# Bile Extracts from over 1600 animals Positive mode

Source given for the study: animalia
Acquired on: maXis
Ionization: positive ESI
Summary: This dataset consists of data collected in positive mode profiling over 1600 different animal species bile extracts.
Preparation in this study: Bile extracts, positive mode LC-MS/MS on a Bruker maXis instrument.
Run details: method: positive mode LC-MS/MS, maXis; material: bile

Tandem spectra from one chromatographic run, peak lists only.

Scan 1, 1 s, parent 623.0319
125.9915 38
168.0040 34
269.9381 48
287.9442 51
289.9436 73
291.9335 51
311.9493 35
329.9596 34
331.9544 125
333.9507 44
351.9603 86
352.9436 33
353.9582 42
373.9609 32
393.9706 213
395.9643 41
413.9785 137
415.9701 119
416.9568 35
455.9891 197
457.9790 57
475.9955 226
477.9895 378
478.9852 66
540.0055 999
541.0132 112
558.0177 331
559.0184 45
623.0320 820

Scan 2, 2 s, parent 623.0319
125.9912 42
204.9756 45
269.9335 41
274.9275 34
287.9435 36
289.9422 75
290.9275 54
291.9351 37
309.9543 34
311.9455 35
329.9586 41
331.9525 123
333.9475 40
351.9585 105
352.9420 40
353.9562 43
373.9640 45
391.9720 40
393.9705 258
395.9653 38
413.9749 148
414.9672 35
415.9715 154
455.9874 196
457.9793 61
475.9941 209
477.9899 408
478.9891 46
494.0052 33
540.0065 999
541.0099 123
558.0171 319
559.0243 49
623.0321 910

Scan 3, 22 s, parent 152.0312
95.0604 44
106.0629 43
110.0346 999
111.0395 100
135.0330 31
136.0147 273

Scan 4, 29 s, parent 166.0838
102.0460 31
103.0536 727
104.0598 74
107.0520 38
109.0804 34
110.0120 30
118.0582 38
120.0805 999
121.0850 194
139.1298 30
149.0451 50
153.0380 43

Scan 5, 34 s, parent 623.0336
125.9906 39
245.9327 50
269.9323 64
287.9469 58
289.9388 77
290.9279 36
291.9315 47
292.9248 39
329.9615 53
331.9530 149
333.9430 40
349.9594 48
351.9595 101
352.9422 35
353.9546 86
373.9620 69
391.9778 39
393.9700 277
394.9700 41
411.9797 38
413.9767 169
415.9714 178
416.9597 54
455.9865 243
456.9873 36
457.9826 74
475.9953 277
476.9850 38
477.9866 449
478.9728 37
540.0042 999
541.0126 130
558.0168 379
623.0321 942

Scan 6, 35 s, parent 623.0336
125.9906 48
204.9767 40
245.9376 50
248.9737 56
287.9478 71
289.9434 76
290.0038 40
290.9213 55
291.9378 41
292.9168 39
311.9467 40
329.9577 45
331.9510 144
333.9493 40
349.9590 45
351.9615 89
352.9452 48
353.9561 80
391.9711 55
393.9696 302
395.9641 53
413.9780 173
414.9850 40
415.9685 152
416.9533 35
455.9853 218
457.9838 70
475.9904 277
477.9881 421
478.9826 48
539.8727 42
540.0063 999
541.0055 143
558.0123 354
559.0264 35
623.0302 862

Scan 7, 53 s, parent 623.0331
125.9913 41
248.9787 40
269.9344 59
287.9459 33
289.9404 68
290.9274 48
291.9393 36
311.9464 37
329.9577 46
331.9540 107
333.9491 49
351.9597 99
352.9420 33
353.9560 54
373.9640 46
391.9781 32
393.9695 235
395.9638 40
413.9756 137
415.9705 145
455.9867 198
457.9820 81
475.9932 212
477.9890 400
478.9928 50
540.0063 999
541.0078 113
558.0161 328
559.0158 35
602.0262 32
623.0311 923

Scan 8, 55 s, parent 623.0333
125.9920 47
269.9368 64
274.9283 33
287.9476 46
289.9447 81
292.9228 34
309.9500 45
311.9472 34
329.9586 40
331.9520 139
333.9442 48
351.9599 87
353.9546 48
371.9715 34
373.9649 50
391.9743 33
393.9691 231
395.9670 50
413.9758 160
415.9701 158
455.9878 248
457.9823 72
475.9935 231
477.9893 385
478.9833 45
540.0064 999
541.0080 117
558.0160 335
559.0223 46
623.0310 856

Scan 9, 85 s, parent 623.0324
125.9920 33
204.9704 37
245.9376 31
269.9370 40
287.9465 40
289.9438 68
290.9283 54
291.9381 48
311.9447 35
329.9556 45
331.9522 130
333.9494 36
349.9674 32
351.9593 93
353.9542 62
393.9687 220
395.9650 48
413.9752 141
415.9717 130
455.9875 176
457.9810 68
475.9932 244
477.9873 365
478.9876 54
539.8930 40
540.0057 999
541.0073 119
558.0182 323
559.0208 55
623.0320 815

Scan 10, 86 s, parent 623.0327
125.9922 41
245.9354 37
269.9359 56
274.9303 40
287.9487 37
289.9430 72
290.9254 44
291.9335 40
311.9428 35
329.9598 49
331.9530 139
333.9524 47
349.9651 35
351.9612 98
352.9477 35
353.9536 61
373.9574 46
393.9697 247
395.9658 56
413.9744 165
414.9737 38
415.9705 171
455.9876 190
457.9758 76
475.9925 260
477.9891 397
478.9871 47
540.0057 999
541.0092 129
558.0178 357
559.0236 46
623.0318 926

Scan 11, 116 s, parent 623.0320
125.9902 40
204.9743 36
247.9338 34
269.9409 53
287.9430 49
289.9425 76
290.9247 56
291.9379 57
311.9480 34
329.9597 41
331.9527 146
333.9511 39
351.9565 72
352.9439 35
353.9534 51
373.9638 51
393.9705 235
395.9654 58
413.9745 171
415.9729 140
455.9892 232
457.9774 68
475.9948 262
477.9883 394
478.9743 44
478.9887 42
540.0065 999
541.0106 133
558.0179 335
559.0201 47
623.0305 969

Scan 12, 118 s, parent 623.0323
125.9909 38
248.9807 32
269.9362 35
287.9471 45
289.9449 69
290.9256 50
291.9391 39
292.9241 34
329.9573 38
331.9529 134
333.9503 47
351.9600 96
353.9569 47
373.9649 42
393.9707 197
395.9668 54
413.9760 147
415.9707 153
455.9855 189
457.9795 60
475.9918 226
477.9891 365
478.9864 48
540.0054 999
541.0103 119
558.0178 295
559.0211 50
602.0196 37
623.0292 838

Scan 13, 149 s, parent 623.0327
125.9916 40
204.9776 36
247.9305 36
269.9318 36
287.9476 41
289.9427 72
290.9307 36
291.9367 57
292.9231 38
309.9525 43
311.9529 36
329.9616 48
331.9531 128
333.9514 61
351.9534 92
353.9551 52
373.9652 42
393.9687 223
395.9665 42
413.9763 179
415.9732 135
416.9551 40
455.9858 190
457.9840 72
475.9939 268
477.9890 425
478.9868 50
540.0059 999
541.0079 143
558.0178 314
559.0198 37
623.0344 889

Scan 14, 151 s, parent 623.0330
125.9917 46
269.9338 44
287.9461 34
289.9399 76
290.9220 49
291.9358 39
329.9571 49
331.9534 157
333.9453 39
351.9572 90
353.9530 57
393.9671 201
395.9714 35
411.9799 36
413.9769 172
415.9731 145
455.9910 155
457.9811 64
475.9948 268
477.9884 390
478.9913 63
540.0058 999
541.0127 124
558.0185 333
559.0223 36
623.0336 977

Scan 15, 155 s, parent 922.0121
184.1058 11
215.1440 12
238.9583 11
240.1095 12
270.1053 14
279.0869 20
285.1177 11
293.0795 12
295.0842 11
301.0701 115
301.1185 13
302.0777 20
303.0772 16
341.0829 13
341.1413 25
366.1564 14
381.0603 12
386.1663 16
412.1600 13
412.2005 16
452.1452 13
465.0594 13
475.0736 13
483.1797 11
483.2218 14
495.2339 11
571.1014 13
653.3183 22
677.9061 11
677.9819 13
685.2765 13
685.3268 28
724.3542 31
725.3401 14
789.9915 19
922.0129 999

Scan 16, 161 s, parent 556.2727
141.0748 90
156.0142 142
171.1162 179
185.0866 83
187.0771 142
197.1281 107
199.0579 107
199.1199 98
199.1818 86
202.0736 76
204.0398 193
204.0841 94
207.1039 78
212.0894 72
217.0747 85
226.1104 82
228.1095 72
235.1087 83
270.1128 229
278.9945 85
279.0875 999
280.0830 119
299.1491 98
301.0677 85
301.1147 85
301.1428 126
334.1671 71
341.1540 79
384.1859 139
388.1767 79
412.1773 94
435.2212 76
483.2162 177
484.2107 73
526.2336 83
554.2582 102

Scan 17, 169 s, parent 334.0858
181.0775 287
186.0980 32
199.0854 999
200.0896 166
209.0678 35
227.0779 175
241.0997 34
273.1154 37
274.1027 47

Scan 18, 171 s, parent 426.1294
112.0975 57
114.0635 60
126.0132 63
128.1109 59
136.0770 119
138.0526 61
162.0527 73
164.0627 128
180.0742 72
182.0519 85
195.1055 59
203.0996 65
213.1241 59
218.0984 85
223.0624 85
227.0866 69
227.1171 205
227.1783 62
228.0717 84
228.1049 126
240.0826 133
241.0913 284
242.1005 69
255.1141 999
256.0252 84
256.0524 103
256.0983 890
257.0996 187
266.0828 84
268.0804 116
274.1083 88
283.1029 843
284.0883 279
285.1020 101
302.1247 62
311.1041 57

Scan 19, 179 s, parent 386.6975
119.0482 103
120.0805 268
126.0566 246
130.0464 128
146.0616 75
147.0438 999
147.1104 58
148.0446 437
152.0681 55
163.0673 74
165.0027 60
175.0866 114
176.1001 64
195.1092 119
197.1201 55
199.0708 65
200.1081 64
207.1202 57
211.1446 89
217.0837 112
218.1188 112
219.1438 228
220.0569 60
228.0842 80
247.1228 84
247.1466 100
264.1296 79
283.1016 92
313.1274 56
314.1435 54
332.1378 88
341.1051 60
344.2048 71
371.1072 63
379.2061 55
380.2140 67

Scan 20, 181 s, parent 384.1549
106.0293 117
119.0499 166
144.0438 48
145.0497 44
147.0447 999
148.0470 110
152.0724 36
173.1255 36
175.0855 66
180.0699 39
194.0924 33
219.1425 40
238.1262 35
247.1470 40

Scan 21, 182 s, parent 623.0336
125.9916 51
269.9390 54
287.9466 66
289.9425 77
290.9253 44
291.9365 49
309.9532 34
311.9449 40
331.9521 118
333.9477 37
349.9651 45
351.9590 98
353.9554 50
371.9654 35
373.9636 53
393.9662 224
395.9678 51
411.9789 42
413.9767 148
415.9720 146
416.9581 45
455.9895 207
457.9851 63
475.9923 254
477.9895 411
478.9830 56
540.0049 999
541.0077 122
558.0181 335
559.0261 34
623.0323 880

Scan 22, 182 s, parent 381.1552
106.0300 46
116.0487 32
119.0465 40
136.0776 33
144.0437 999
145.0497 140
147.0441 117
152.0688 103
166.0849 105
174.1050 45
175.0671 52
175.0865 39
194.0824 94
195.0786 31
202.0964 94
213.0962 31
220.0896 73
220.1103 216
221.0942 103
238.1167 161
239.0894 36
265.1576 33

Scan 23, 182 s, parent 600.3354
117.0999 111
138.0609 41
139.0856 44
141.0998 45
157.0953 115
167.0810 54
169.1003 161
170.1187 41
175.0760 62
175.1075 39
183.1103 55
185.0653 74
185.0908 173
186.0990 70
187.1073 87
200.1064 70
205.1109 144
211.1027 95
212.1102 59
228.1348 602
229.1398 98
243.1055 43
255.1116 46
256.1348 137
265.1042 52
281.1677 54
297.1525 39
299.1021 55
299.1736 203
300.1613 46
302.1693 999
303.0975 45
303.1745 185
365.1292 44
373.1544 62
373.2101 287

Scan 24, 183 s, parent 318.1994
100.0674 114
114.0918 236
124.0645 76
139.0753 178
152.0451 71
154.0983 647
159.0637 86
159.1138 999
160.1202 94
163.9745 73
166.0443 85
169.1042 92
173.1233 148
192.0190 97
195.1137 119
199.1827 89
199.9933 74
200.0917 79
200.1150 125
201.1205 74
214.0407 86
220.0225 94
228.1031 82
229.1012 92
232.0751 82
233.0820 73
238.0349 75
243.0837 86
244.1010 83
256.0515 102
256.0877 82
257.1058 75
261.0966 83
291.1065 129
299.0710 98
316.1241 79

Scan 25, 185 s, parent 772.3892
126.0565 70
167.1177 30
195.1140 130
219.1518 63
235.0947 44
247.1441 85
332.1465 213
333.1491 53
429.1955 567
430.2007 149
526.2505 999
527.2547 276
528.2559 60

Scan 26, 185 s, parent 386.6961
98.0557 128
102.0573 161
118.0895 102
120.0784 999
121.0281 148
121.0936 108
126.0550 252
130.0534 167
147.0405 137
148.0600 722
167.0834 157
167.1171 218
170.0518 109
180.0593 154
185.0945 265
190.0876 103
195.1146 684
197.1265 130
217.0809 358
219.1455 590
220.1528 167
235.0907 270
245.1284 243
247.1380 510
248.1488 206
255.1078 113
264.1305 174
282.1353 273
294.1797 161
314.1281 151
332.1404 436
342.1898 126
344.1939 142
361.1868 131
379.1566 108
379.1975 172

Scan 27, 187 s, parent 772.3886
126.0542 75
185.0959 50
195.1130 96
219.1469 51
247.1456 109
332.1443 168
333.1457 35
429.1963 534
430.1987 111
526.2502 999
527.2535 279
528.2572 56

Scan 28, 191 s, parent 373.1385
106.0306 112
116.0701 65
120.0788 38
120.9888 53
121.0285 999
122.0305 57
123.0501 33
124.0390 61
129.1014 92
132.1098 30
135.0439 63
157.0880 49
164.0724 33
175.0879 501
176.0956 43
189.1010 217
190.0892 204
197.1267 35
220.0901 31
220.1111 63
236.0876 50
238.1125 37
243.0936 35
252.1332 45

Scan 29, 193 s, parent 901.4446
126.0542 98
187.1093 114
200.1017 110
215.0988 95
215.1422 104
219.1554 114
247.1377 92
284.1192 122
297.1575 141
302.1248 230
302.1657 473
303.1804 144
315.1279 149
315.1567 164
356.1602 125
373.1780 99
373.2070 211
374.2056 117
383.1967 183
384.2000 88
401.1975 97
414.1978 106
472.2350 113
501.2448 159
526.2267 134
529.2653 103
558.2374 386
559.2221 117
582.2928 163
600.3060 378
601.3082 178
654.3097 134
655.1960 112
655.2928 999
656.2902 443
657.2969 182

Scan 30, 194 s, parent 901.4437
185.0937 121
187.1105 245
200.0980 127
215.0952 150
247.1471 102
256.1312 122
280.1310 111
284.1268 360
302.1725 999
303.1682 175
315.1269 355
315.1618 283
356.1596 210
369.1762 132
373.1729 195
373.2072 390
383.1805 235
386.2033 116
401.1783 116
401.2047 147
483.2157 287
484.2204 115
501.2405 249
502.2416 104
529.2615 187
558.2434 302
572.3073 163
582.2974 217
583.2797 169
600.2968 600
601.3054 172
655.2119 157
655.2900 974
656.2648 267
656.2963 374
901.4472 156
